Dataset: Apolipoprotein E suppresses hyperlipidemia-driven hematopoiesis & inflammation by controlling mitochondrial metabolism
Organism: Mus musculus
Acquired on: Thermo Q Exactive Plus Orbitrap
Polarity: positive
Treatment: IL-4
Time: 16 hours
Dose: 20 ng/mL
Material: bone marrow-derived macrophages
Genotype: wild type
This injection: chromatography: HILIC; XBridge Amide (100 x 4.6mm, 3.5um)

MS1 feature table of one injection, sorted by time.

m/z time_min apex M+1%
361.1619 3.43 2.7e5 -
356.2614 3.43 2.4e5 -
261.0867 3.43 2.4e5 -
261.1697 3.43 2.3e5 -
277.0602 3.43 2.0e5 -
245.1747 3.43 1.9e5 -
283.1518 3.43 1.9e5 -
213.1849 3.43 1.6e5 -
317.0758 3.43 1.5e5 -
217.1433 3.43 1.4e5 -
234.1701 3.43 1.4e5 -
301.1039 3.43 1.1e5 -
374.2888 3.43 1.1e5 -
576.3683 3.43 1.1e5 -
323.1827 3.43 8.9e4 -
305.2320 3.46 4.4e5 -
216.1957 3.46 3.5e5 -
299.1616 3.46 3.4e5 -
182.0577 3.46 2.8e5 -
259.1905 3.46 2.7e5 -
360.2741 3.46 2.0e5 -
198.1488 3.46 1.8e5 -
403.1514 3.46 1.7e5 -
411.2502 3.46 1.5e5 -
283.1304 3.46 1.3e5 -
395.2767 3.46 1.3e5 -
365.1944 3.46 1.2e5 -
277.1043 3.46 1.2e5 -
88.0757 3.46 8.6e4 -
125.0710 3.46 7.1e4 -
282.1909 3.49 1.1e6 -
287.1464 3.49 8.6e5 -
303.1201 3.49 7.8e5 -
330.2457 3.49 7.7e5 20
247.1540 3.49 7.4e5 -
234.1487 3.49 6.0e5 -
441.1306 3.49 5.3e5 -
265.1647 3.49 4.9e5 -
112.8957 3.49 4.3e5 -
219.1128 3.49 3.9e5 -
186.1488 3.49 3.4e5 -
359.2190 3.49 2.6e5 -
146.1651 3.49 2.2e5 -
115.0754 3.49 1.8e5 -
381.2035 3.49 1.6e5 -
123.0804 3.49 1.6e5 -
70.0652 3.49 1.5e5 -
388.2689 3.49 1.5e5 -
80.9479 3.49 1.4e5 -
219.1743 3.49 1.4e5 -
186.0581 3.49 1.4e5 -
224.0878 3.49 1.3e5 -
200.0230 3.49 1.3e5 -
199.1694 3.49 1.2e5 -
269.1362 3.49 1.2e5 -
186.9954 3.49 1.1e5 -
129.1022 3.49 1.1e5 -
355.2092 3.49 1.1e5 -
166.0863 3.49 1.1e5 -
288.2531 3.49 1.1e5 -
248.1856 3.49 1.1e5 -
267.1569 3.49 1.1e5 -
126.0549 3.49 1.0e5 -
379.2237 3.49 9.6e4 -
347.1471 3.49 9.2e4 -
371.2404 3.49 7.8e4 -
208.1543 3.52 7.7e5 -
321.2632 3.52 6.9e5 15
191.1276 3.52 6.7e5 -
117.0910 3.52 5.2e5 -
229.0837 3.52 5.2e5 -
175.1329 3.52 4.6e5 -
343.2453 3.52 4.4e5 -
233.1746 3.52 3.9e5 -
213.1096 3.52 3.4e5 -
309.2379 3.52 3.1e5 -
235.1902 3.52 3.0e5 -
62.7953 3.52 2.6e5 -
358.2948 3.52 2.1e5 -
285.1096 3.52 1.8e5 -
351.2136 3.52 1.7e5 -
326.2173 3.52 1.5e5 -
114.8926 3.52 1.4e5 -
111.0917 3.52 1.3e5 -
329.1359 3.52 1.1e5 -
402.2844 3.52 1.0e5 -
155.1066 3.52 9.9e4 -
134.0712 3.52 9.8e4 -
340.2478 3.52 9.2e4 -
184.1808 3.52 8.8e4 -
146.0811 3.52 8.0e4 -
590.2062 3.54 7.5e5 -
196.1696 3.54 6.5e5 -
210.1488 3.54 5.7e5 -
329.2296 3.54 5.2e5 -
699.4044 3.54 4.4e5 -
172.1331 3.54 3.4e5 -
236.1620 3.54 2.6e5 -
250.1416 3.54 2.4e5 -
286.2124 3.54 2.4e5 -
